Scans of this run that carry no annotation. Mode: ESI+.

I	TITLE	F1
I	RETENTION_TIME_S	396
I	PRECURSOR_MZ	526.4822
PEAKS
133.088	188
141.165	109
177.112	206
221.138	88
254.149	88
265.172	147
271.263	156
283.174	118
309.187	115
315.291	147
327.201	323
328.203	185
365.134	135
384.377	82
428.261	132
428.762	106
494.316	126
505.296	156
507.379	88
509.403	999
510.407	276
511.411	120

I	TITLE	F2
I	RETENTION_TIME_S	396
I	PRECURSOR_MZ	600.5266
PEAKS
133.086	259
149.061	71
177.113	197
178.116	57
221.140	186
257.248	134
261.115	79
265.163	159
301.271	98
345.300	83
365.138	167
371.225	86
415.251	83
416.256	97
495.383	56
502.817	57
539.410	84
583.441	999
584.443	289
585.450	55
597.450	68
598.453	85

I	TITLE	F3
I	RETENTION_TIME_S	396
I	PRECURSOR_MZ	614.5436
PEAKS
111.116	57
133.086	272
173.156	72
177.112	205
219.128	88
221.138	56
265.168	121
267.177	52
271.261	106
272.274	49
315.290	111
337.107	165
371.225	102
399.363	95
415.252	331
416.258	62
421.353	64
597.457	999
598.464	362
599.481	85
600.461	70
612.420	56

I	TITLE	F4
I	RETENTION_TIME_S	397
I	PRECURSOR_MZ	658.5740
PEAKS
91.058	83
133.086	202
134.095	80
177.112	165
221.141	239
239.150	80
265.167	123
271.265	178
309.192	101
315.288	208
339.853	86
390.184	89
415.255	110
441.269	107
459.280	251
463.302	83
477.308	86
553.471	89
620.409	80
641.485	999
642.482	561
643.480	89

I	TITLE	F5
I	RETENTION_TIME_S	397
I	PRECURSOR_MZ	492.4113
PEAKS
109.102	56
133.088	115
177.110	80
178.115	58
183.212	51
233.173	58
265.168	51
333.193	53
384.235	67
392.746	161
393.250	111
393.748	97
395.226	128
395.724	69
483.850	999
484.297	57
484.351	536
484.852	258
486.325	348
486.826	201
487.323	86
489.372	67

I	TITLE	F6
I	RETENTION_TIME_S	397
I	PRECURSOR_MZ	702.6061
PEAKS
133.086	195
163.073	107
183.214	152
255.161	117
271.260	110
309.188	104
315.288	182
327.224	91
337.102	136
354.220	133
365.139	256
368.057	88
394.216	88
397.245	104
403.335	104
427.137	123
503.306	139
605.423	285
606.428	221
685.504	999
686.516	370
687.516	97

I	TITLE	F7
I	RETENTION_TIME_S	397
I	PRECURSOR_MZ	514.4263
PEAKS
133.086	241
134.091	67
144.090	49
177.114	74
189.049	48
199.123	49
320.754	49
406.251	87
414.762	190
415.272	98
465.806	77
473.298	49
495.389	326
496.399	56
505.859	707
506.364	364
506.862	307
507.374	98
508.342	231
508.841	228
512.326	72
512.415	999

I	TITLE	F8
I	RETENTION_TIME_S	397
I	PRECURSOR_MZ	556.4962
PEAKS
107.089	39
113.061	41
133.086	159
134.090	44
177.112	297
221.137	93
243.157	51
257.247	154
265.164	107
301.272	75
320.751	49
371.228	196
372.238	61
450.269	62
495.381	41
509.833	44
539.415	999
540.421	338
541.415	79
549.888	40
553.424	93
554.431	87

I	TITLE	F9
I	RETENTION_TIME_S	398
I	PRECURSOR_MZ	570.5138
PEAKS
133.084	101
177.112	164
181.193	47
183.206	44
184.211	45
199.123	55
221.138	111
265.166	56
266.169	41
271.264	125
283.178	53
315.289	106
316.284	43
327.201	122
353.208	74
359.318	80
371.227	443
372.231	35
465.386	41
553.430	999
554.432	316
555.440	139

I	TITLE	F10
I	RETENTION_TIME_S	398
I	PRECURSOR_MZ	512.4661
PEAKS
117.090	44
133.085	181
177.112	196
221.139	188
239.150	64
257.246	149
265.167	86
301.275	133
302.279	40
309.189	50
327.202	207
328.206	47
365.270	40
406.245	129
406.753	60
414.768	60
415.257	70
451.362	46
495.388	999
496.395	256
497.399	107
509.408	77

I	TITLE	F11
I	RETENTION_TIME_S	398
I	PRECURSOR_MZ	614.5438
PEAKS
125.132	134
133.087	403
173.152	104
177.113	239
221.140	206
231.202	89
265.162	242
309.193	164
312.099	87
315.289	101
316.288	98
337.110	239
382.252	87
415.251	525
416.255	125
475.307	78
509.408	84
516.811	87
527.307	92
597.458	999
598.461	573
599.463	92

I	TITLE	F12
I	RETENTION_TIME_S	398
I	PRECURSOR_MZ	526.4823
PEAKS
127.146	31
133.087	182
141.171	29
155.099	41
177.112	144
221.140	93
227.236	28
239.148	32
271.263	113
309.191	32
315.287	112
327.201	444
328.209	62
337.268	30
377.324	46
421.349	46
465.378	35
494.809	43
507.373	40
509.405	999
510.405	368
511.416	48

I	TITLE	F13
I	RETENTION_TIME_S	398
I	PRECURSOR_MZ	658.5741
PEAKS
133.087	120
177.116	176
178.115	72
183.209	72
221.138	78
265.167	86
271.262	72
275.185	54
309.194	70
311.042	56
315.293	82
316.293	74
353.217	102
382.112	58
437.335	72
459.280	166
460.287	82
554.426	62
641.484	999
642.487	343
643.489	106
644.498	74

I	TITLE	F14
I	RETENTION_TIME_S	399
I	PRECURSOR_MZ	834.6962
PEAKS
133.085	145
141.073	79
174.133	79
177.114	183
183.210	107
221.137	107
227.236	101
255.018	79
265.164	114
315.288	95
397.244	145
485.297	82
513.206	79
553.427	85
635.379	120
678.929	88
737.515	117
817.583	999
818.596	518
819.602	107
819.619	126
832.746	88

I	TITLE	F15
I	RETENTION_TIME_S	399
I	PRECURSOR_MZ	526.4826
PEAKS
133.085	151
173.133	33
177.112	218
183.205	41
199.125	35
221.141	113
265.163	89
271.265	105
283.174	54
309.189	83
315.289	77
316.321	41
321.249	34
327.200	526
328.204	46
366.148	35
384.728	38
447.359	35
465.377	56
509.404	999
510.406	387
511.406	156

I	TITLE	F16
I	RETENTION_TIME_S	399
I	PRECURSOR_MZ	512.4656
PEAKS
113.138	140
133.087	679
161.118	101
177.113	362
188.099	132
221.138	340
233.070	109
257.248	278
309.185	118
316.301	98
327.201	432
363.306	98
406.252	115
406.746	166
407.330	98
414.759	188
415.256	225
415.770	107
495.387	999
496.395	309
497.390	95
505.853	143

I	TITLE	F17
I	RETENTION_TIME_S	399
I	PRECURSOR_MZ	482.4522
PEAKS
124.080	30
133.086	151
141.114	45
155.099	58
172.106	30
177.113	107
183.212	60
195.120	53
221.138	72
244.228	30
265.171	52
271.267	44
283.174	697
284.179	109
315.289	86
371.874	30
397.244	39
449.323	31
465.287	41
465.378	999
466.380	404
467.388	61

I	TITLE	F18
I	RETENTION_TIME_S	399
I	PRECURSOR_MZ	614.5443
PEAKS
133.085	257
141.163	64
177.112	103
183.208	64
184.214	49
208.136	52
221.140	82
265.165	82
271.264	133
315.287	64
337.106	124
353.206	57
360.326	66
371.233	49
415.255	257
416.259	86
486.570	52
560.362	77
593.353	47
597.456	999
598.457	272
599.464	62

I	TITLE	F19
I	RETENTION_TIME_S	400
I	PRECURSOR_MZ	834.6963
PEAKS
133.085	708
149.059	158
161.120	240
177.109	297
178.121	152
193.098	152
207.117	158
207.137	158
221.137	386
239.164	190
267.173	202
309.192	209
315.284	196
354.217	164
535.413	265
563.969	177
626.615	171
684.661	158
773.528	209
817.583	999
818.582	607
819.581	291

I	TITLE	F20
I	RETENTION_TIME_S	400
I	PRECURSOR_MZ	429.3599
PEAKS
102.067	333
133.086	999
134.091	514
145.020	272
146.109	323
151.098	323
155.100	535
166.089	535
168.105	454
177.113	696
188.102	555
210.117	454
221.139	404
225.056	272
254.149	272
272.272	262
305.065	272
316.286	272
329.187	908
329.686	262
331.164	282
386.251	272

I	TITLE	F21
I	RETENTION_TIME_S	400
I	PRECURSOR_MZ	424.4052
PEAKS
133.087	449
134.088	55
169.194	69
177.114	138
199.126	59
213.218	71
239.149	327
240.150	126
243.152	81
257.245	181
272.265	57
301.271	73
308.143	65
318.199	136
318.691	55
407.277	71
407.334	999
408.341	254
410.337	65
415.251	75
421.340	61
422.357	61

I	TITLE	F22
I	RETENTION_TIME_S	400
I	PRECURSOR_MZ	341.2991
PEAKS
100.985	86
105.035	482
106.038	75
107.081	82
112.090	65
117.062	65
137.126	65
163.075	999
163.102	72
164.080	75
178.041	68
207.065	72
209.101	89
223.086	65
227.185	79
242.095	72
249.046	65
253.037	65
261.177	75
282.244	72
339.112	89
339.252	133

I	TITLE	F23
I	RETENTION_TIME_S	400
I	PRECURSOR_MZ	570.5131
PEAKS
133.086	191
177.114	115
221.137	94
222.139	37
265.161	110
266.173	41
271.266	86
272.267	39
309.188	38
315.288	137
327.199	56
359.315	41
371.227	375
372.228	74
373.226	38
421.354	43
465.383	36
538.796	34
549.337	43
553.429	999
554.436	253
555.444	69

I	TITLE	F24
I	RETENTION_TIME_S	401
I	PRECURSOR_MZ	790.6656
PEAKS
97.105	63
117.094	70
127.148	76
131.071	68
133.086	474
161.116	78
177.109	311
221.133	150
265.172	66
271.265	123
283.186	74
309.192	178
315.285	112
353.220	108
403.342	106
441.264	106
591.367	123
592.362	63
622.784	61
773.560	999
774.569	313
775.558	78

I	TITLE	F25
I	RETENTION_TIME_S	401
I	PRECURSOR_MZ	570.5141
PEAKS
133.086	98
177.111	136
183.211	53
199.126	30
221.137	134
265.161	70
271.262	38
283.178	34
309.191	42
315.289	81
337.102	39
359.312	31
371.229	403
372.229	30
373.237	38
410.250	34
465.377	30
538.340	33
538.833	31
553.429	999
554.434	264
555.435	96

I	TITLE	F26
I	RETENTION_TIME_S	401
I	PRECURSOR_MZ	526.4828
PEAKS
127.145	54
133.086	181
155.098	54
177.113	242
183.208	87
199.126	38
221.138	153
227.239	36
265.166	132
271.258	146
283.172	51
309.188	72
315.287	117
316.295	43
327.202	542
328.204	159
421.348	41
428.766	44
465.383	55
509.405	999
510.408	364
511.408	67

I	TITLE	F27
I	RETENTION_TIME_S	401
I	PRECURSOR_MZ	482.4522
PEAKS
112.088	32
127.146	33
133.086	115
134.087	40
155.094	39
177.112	122
178.124	41
183.208	89
184.214	32
195.124	35
221.141	41
227.238	37
239.145	38
265.168	44
271.265	78
283.175	585
315.284	32
384.230	50
399.315	38
465.377	999
466.380	229
467.382	76

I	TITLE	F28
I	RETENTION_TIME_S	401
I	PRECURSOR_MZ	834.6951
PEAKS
117.092	135
133.084	146
175.137	135
183.212	119
184.117	130
220.126	189
235.123	124
265.165	248
275.246	119
318.216	135
349.231	146
440.977	124
465.381	189
496.272	119
583.759	119
615.294	124
813.323	135
817.593	999
817.673	135
818.585	211
831.443	977
832.435	540

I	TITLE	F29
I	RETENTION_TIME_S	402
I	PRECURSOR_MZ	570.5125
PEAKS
133.086	186
134.091	43
177.111	117
178.115	40
183.210	81
221.136	53
239.147	65
265.166	40
271.261	131
283.172	49
315.285	57
327.192	47
328.209	40
371.226	368
372.230	77
418.755	34
465.378	70
466.386	44
553.430	999
554.437	340
555.437	72
567.878	34

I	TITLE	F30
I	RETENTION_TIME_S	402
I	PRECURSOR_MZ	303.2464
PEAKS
81.978	40
89.022	72
107.070	40
117.016	50
128.987	44
145.086	999
146.089	138
159.132	44
168.985	38
173.079	46
173.130	46
191.090	44
200.779	46
201.147	257
202.151	78
219.160	38
220.131	42
220.170	40
260.149	40
277.136	46
301.155	38

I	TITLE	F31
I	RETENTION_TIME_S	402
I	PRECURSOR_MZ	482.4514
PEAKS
111.118	32
127.148	38
133.085	188
155.098	56
177.112	182
178.118	32
183.209	53
195.123	32
221.138	93
243.145	44
265.166	37
271.265	36
272.265	31
283.176	515
284.179	121
285.181	40
315.287	36
316.291	39
377.323	33
465.377	999
466.380	375
467.384	76

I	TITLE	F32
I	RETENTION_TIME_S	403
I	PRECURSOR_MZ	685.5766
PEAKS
105.071	311
106.073	234
133.085	915
175.096	253
177.109	999
201.094	266
219.133	175
221.139	630
223.157	221
265.162	370
271.259	370
272.268	201
309.189	234
315.291	285
316.288	402
353.216	454
388.153	247
503.303	578
597.447	182
641.486	266
681.449	227
682.444	175

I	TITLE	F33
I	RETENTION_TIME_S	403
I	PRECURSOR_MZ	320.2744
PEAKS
145.086	999
146.091	35
147.087	30
173.080	62
201.149	594
202.152	130
219.155	30
220.162	30
230.148	32
247.154	42
303.218	49
304.221	28
318.204	94
318.709	30

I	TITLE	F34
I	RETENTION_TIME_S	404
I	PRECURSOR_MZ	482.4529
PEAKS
133.085	312
134.084	45
141.165	40
155.099	59
177.112	260
178.118	50
183.209	113
188.102	40
195.126	84
221.139	139
239.149	40
265.166	75
271.262	60
283.175	824
284.177	179
309.194	47
315.288	64
377.322	44
449.346	51
465.377	999
466.384	316
467.383	67

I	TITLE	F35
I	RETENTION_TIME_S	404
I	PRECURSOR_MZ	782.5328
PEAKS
103.021	288
147.047	340
148.051	237
161.128	278
192.076	237
221.083	999
222.092	309
239.094	577
240.165	278
320.188	247
323.156	288
380.174	268
451.201	247
457.238	350
524.938	257
543.298	278
550.563	257
585.332	659
586.320	247
615.353	257
624.939	247
747.416	278

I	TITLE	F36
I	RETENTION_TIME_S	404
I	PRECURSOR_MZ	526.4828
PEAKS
113.131	27
133.086	247
134.088	32
177.112	180
178.116	25
183.211	33
221.138	77
222.139	22
239.147	32
265.163	64
271.264	38
272.268	28
283.175	38
315.290	58
327.202	599
328.202	135
465.375	24
509.404	999
510.407	267
511.408	79

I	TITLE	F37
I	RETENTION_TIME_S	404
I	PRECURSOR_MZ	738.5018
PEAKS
103.022	395
147.049	437
148.047	200
189.094	121
190.803	129
191.077	370
221.086	475
235.099	391
239.092	291
248.159	108
279.126	475
323.150	362
337.114	146
367.177	133
411.201	171
435.237	129
541.302	999
542.309	216
543.301	196
703.402	137
704.386	137
735.439	117

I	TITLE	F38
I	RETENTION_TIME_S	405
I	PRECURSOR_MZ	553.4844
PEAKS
127.148	300
133.086	768
177.112	231
183.209	130
194.058	82
221.140	253
222.144	114
227.235	168
265.162	107
271.261	89
283.173	117
310.205	82
315.166	89
315.288	401
327.199	98
353.205	89
353.271	82
371.228	999
372.233	145
496.764	101
509.402	107
551.364	89

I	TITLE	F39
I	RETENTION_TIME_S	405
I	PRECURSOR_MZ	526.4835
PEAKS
133.086	160
177.112	146
183.210	27
221.139	49
227.237	23
239.148	40
265.163	30
271.263	39
283.177	28
309.190	25
315.289	79
327.201	533
328.205	84
509.405	999
510.407	330
511.410	62

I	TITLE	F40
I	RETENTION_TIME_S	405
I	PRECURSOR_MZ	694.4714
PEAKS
103.021	455
104.023	100
145.067	114
147.046	542
149.046	112
161.100	98
191.074	360
205.129	103
221.085	260
222.083	167
235.101	182
239.095	220
279.123	179
323.150	159
355.281	184
365.137	106
366.143	109
455.240	120
456.232	126
497.278	999
498.280	466
677.366	92

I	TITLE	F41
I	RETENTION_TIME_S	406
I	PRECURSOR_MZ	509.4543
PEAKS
89.059	93
133.086	827
134.087	204
149.008	100
154.932	104
177.111	451
183.208	315
221.138	122
227.233	179
233.074	143
239.147	129
247.214	104
271.262	118
283.177	132
289.150	97
315.291	265
327.200	999
328.204	150
329.211	143
348.242	247
348.740	158
465.377	122

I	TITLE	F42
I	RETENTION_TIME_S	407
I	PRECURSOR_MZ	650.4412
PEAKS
99.029	110
103.020	276
133.088	103
145.068	142
147.047	423
161.099	125
191.074	214
221.088	161
235.102	221
239.093	151
279.125	110
303.165	96
307.141	98
309.141	127
337.104	999
338.111	158
367.164	98
411.205	132
453.251	783
454.254	466
455.247	94
633.349	98

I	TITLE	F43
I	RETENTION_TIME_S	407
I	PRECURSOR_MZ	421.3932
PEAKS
75.021	48
127.149	66
133.086	354
149.022	48
151.099	62
177.110	220
183.213	72
195.124	80
196.129	52
199.123	48
221.138	78
222.139	50
239.149	999
240.151	176
259.160	86
294.125	50
322.126	52
338.173	48
355.292	52
362.236	48
384.245	48
419.294	62

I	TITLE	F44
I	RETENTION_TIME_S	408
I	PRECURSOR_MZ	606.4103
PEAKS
103.020	458
107.075	87
147.047	359
161.098	170
191.076	99
194.091	72
196.021	75
221.086	155
235.102	120
237.112	72
241.220	72
265.112	108
279.124	114
351.180	81
365.135	197
366.142	105
367.171	170
409.224	999
410.226	326
411.223	87
572.300	102
590.321	81

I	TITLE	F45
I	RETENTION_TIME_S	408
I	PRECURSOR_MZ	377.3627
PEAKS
102.067	63
107.069	110
114.138	58
117.092	60
119.082	58
133.086	380
139.157	60
151.095	181
169.001	60
174.000	55
174.136	73
177.112	325
178.113	60
194.903	84
195.124	999
196.126	123
227.224	58
251.090	105
325.665	60
338.111	110
357.277	68
375.248	60

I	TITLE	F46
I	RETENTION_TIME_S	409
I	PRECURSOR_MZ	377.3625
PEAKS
111.112	50
133.086	284
141.070	45
151.096	84
152.194	50
171.140	43
177.111	161
184.206	50
195.059	54
195.123	999
196.123	79
197.024	52
197.127	43
235.169	52
260.197	52
273.221	45
281.249	109
287.196	48
298.177	43
299.200	43
302.189	43
352.203	43

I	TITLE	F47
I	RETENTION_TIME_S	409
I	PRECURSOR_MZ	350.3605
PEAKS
89.058	39
107.068	43
111.116	47
127.149	56
133.086	190
134.084	39
141.163	51
151.097	999
152.099	154
153.098	43
163.995	51
181.196	37
183.210	62
184.217	41
265.138	45
271.256	43
301.022	41
316.187	41
317.149	43
333.300	237
333.360	39
334.304	70

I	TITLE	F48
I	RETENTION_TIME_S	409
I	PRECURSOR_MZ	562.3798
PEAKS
99.033	103
101.042	84
103.023	147
145.087	114
147.047	290
182.064	107
189.091	257
203.187	95
205.124	84
235.099	140
239.094	95
249.156	84
265.107	92
295.124	88
296.177	95
299.086	99
311.258	143
321.170	114
365.201	999
366.203	220
525.368	88
527.287	301

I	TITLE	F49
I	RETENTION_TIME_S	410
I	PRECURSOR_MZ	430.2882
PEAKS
102.069	52
106.853	50
111.074	70
133.088	80
135.120	56
147.048	134
189.097	80
191.075	172
191.113	48
221.138	52
232.081	54
233.120	999
234.123	166
283.143	50
323.170	128
324.174	76
329.177	50
329.685	60
383.170	58
395.364	86
413.373	152
428.303	68

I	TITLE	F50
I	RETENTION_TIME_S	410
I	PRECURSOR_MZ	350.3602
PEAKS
107.085	55
123.061	63
127.151	55
129.048	48
133.086	185
134.088	60
135.115	73
137.135	50
141.162	60
151.096	999
152.102	58
153.102	45
155.095	60
221.142	50
287.273	48
302.255	48
303.175	58
315.289	48
330.158	55
333.301	278
334.303	83
335.314	65

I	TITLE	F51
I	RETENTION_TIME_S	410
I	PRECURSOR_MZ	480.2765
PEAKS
103.034	42
133.085	175
177.115	78
189.038	40
219.259	47
220.988	45
221.142	57
224.114	40
239.152	71
265.165	74
277.129	42
278.149	40
283.174	999
284.182	61
312.173	76
324.196	40
363.213	76
399.312	158
400.309	119
433.208	40
465.379	860
466.378	305

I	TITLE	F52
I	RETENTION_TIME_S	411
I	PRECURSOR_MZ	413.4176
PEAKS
107.083	191
109.101	184
123.117	134
128.060	145
131.086	141
159.116	247
160.120	148
173.127	141
175.146	177
177.126	159
189.162	155
193.194	141
201.165	170
233.229	145
255.210	191
261.256	152
273.225	208
287.276	138
297.258	177
395.364	999
396.367	180
397.365	177

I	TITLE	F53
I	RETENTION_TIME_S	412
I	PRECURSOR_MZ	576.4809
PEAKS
117.088	133
121.101	128
134.107	128
152.037	133
199.148	133
203.051	133
205.195	197
221.140	143
231.173	138
261.108	271
337.102	234
338.103	181
365.135	229
375.225	165
390.219	133
395.360	601
396.370	218
413.378	999
414.385	462
535.339	191
556.435	154
573.482	202

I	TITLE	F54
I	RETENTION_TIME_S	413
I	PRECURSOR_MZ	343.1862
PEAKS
97.068	52
105.032	431
106.039	109
119.089	57
122.969	52
135.083	52
163.076	999
164.077	177
165.080	63
182.118	55
205.036	68
221.133	55
279.160	120
286.182	55
293.140	63
300.174	55
301.141	126
302.140	68
316.177	55
325.224	57
341.274	71
343.185	60

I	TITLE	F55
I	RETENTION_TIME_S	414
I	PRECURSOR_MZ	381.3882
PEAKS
99.045	303
105.070	291
117.071	506
133.100	999
134.111	392
145.105	582
146.109	898
159.117	493
161.133	316
177.169	367
179.186	367
187.148	329
196.017	544
201.160	303
247.242	480
255.212	316
275.278	480
287.270	303
301.291	405
332.167	341
344.134	303
359.188	518

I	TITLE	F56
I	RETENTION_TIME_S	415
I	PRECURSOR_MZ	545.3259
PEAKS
111.122	650
119.084	511
123.117	557
133.083	673
137.061	511
144.059	534
165.069	511
177.112	534
210.112	581
233.091	534
239.085	581
257.102	604
281.250	999
288.224	720
308.184	557
309.211	557
317.727	557
338.111	557
498.498	581
510.363	534
513.319	581
542.008	557

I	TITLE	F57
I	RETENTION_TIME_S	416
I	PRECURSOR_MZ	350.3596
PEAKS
95.084	40
101.061	55
127.153	38
133.087	157
134.093	37
151.096	999
152.102	97
183.215	123
191.177	46
221.149	51
227.233	40
267.168	66
286.179	40
300.270	40
331.263	57
332.260	60
333.171	38
333.251	38
333.302	190
335.291	53
341.201	46
348.251	64

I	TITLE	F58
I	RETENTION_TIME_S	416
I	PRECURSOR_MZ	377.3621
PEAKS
107.071	199
108.093	75
113.133	147
122.111	78
127.149	72
133.086	189
134.083	65
151.093	88
151.952	98
156.028	75
177.112	111
183.212	55
195.122	999
196.131	72
215.148	65
263.040	78
317.210	69
323.098	62
334.323	82
337.104	111
338.105	52

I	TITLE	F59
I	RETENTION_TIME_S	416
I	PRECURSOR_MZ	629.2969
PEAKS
105.034	672
138.092	361
139.070	410
144.080	442
149.132	361
161.137	361
163.075	377
164.082	377
189.019	393
201.992	410
217.127	410
256.239	410
261.107	999
263.150	361
267.152	410
333.262	393
337.104	442
399.365	557
401.267	410
409.124	361
428.355	410
627.482	410

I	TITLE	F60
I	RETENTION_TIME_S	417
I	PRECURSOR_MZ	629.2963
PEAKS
105.033	408
149.037	348
163.074	378
201.134	363
261.109	484
283.206	408
299.165	348
311.242	424
319.203	348
337.098	999
338.107	908
351.241	363
372.111	393
385.185	393
397.198	348
445.385	348
446.376	378
488.744	348
502.697	408
591.490	348
611.460	424
613.406	348

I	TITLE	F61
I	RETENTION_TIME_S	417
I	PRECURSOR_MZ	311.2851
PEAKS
103.054	617
119.080	588
135.043	646
143.023	558
143.137	646
149.133	999
150.817	558
161.095	617
165.125	676
170.085	705
179.104	676
205.190	588
211.209	646
233.112	617
292.245	734
292.276	558
293.219	764
293.249	617
294.216	558
297.201	676
309.162	617
309.260	558

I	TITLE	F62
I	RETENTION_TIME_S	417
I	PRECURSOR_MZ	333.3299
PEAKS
101.025	59
105.033	265
108.036	62
133.098	56
142.975	64
149.059	999
149.134	43
150.064	112
151.095	187
195.086	59
232.839	54
242.107	78
291.189	64
313.738	59
331.199	46

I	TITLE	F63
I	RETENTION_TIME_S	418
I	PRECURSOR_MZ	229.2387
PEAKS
89.060	187
95.086	273
101.059	467
103.075	999
104.087	201
105.035	187
117.089	646
121.101	359
131.105	338
139.114	251
145.123	388
151.036	266
153.126	237
155.978	187
159.137	216
167.146	194
173.154	194
181.946	194
191.179	338
195.123	187
204.083	280
209.193	273

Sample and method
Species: Homo sapiens
Acquired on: maXis
Study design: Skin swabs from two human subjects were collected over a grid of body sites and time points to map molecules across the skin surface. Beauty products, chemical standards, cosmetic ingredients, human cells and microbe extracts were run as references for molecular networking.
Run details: material: skin swab
Project: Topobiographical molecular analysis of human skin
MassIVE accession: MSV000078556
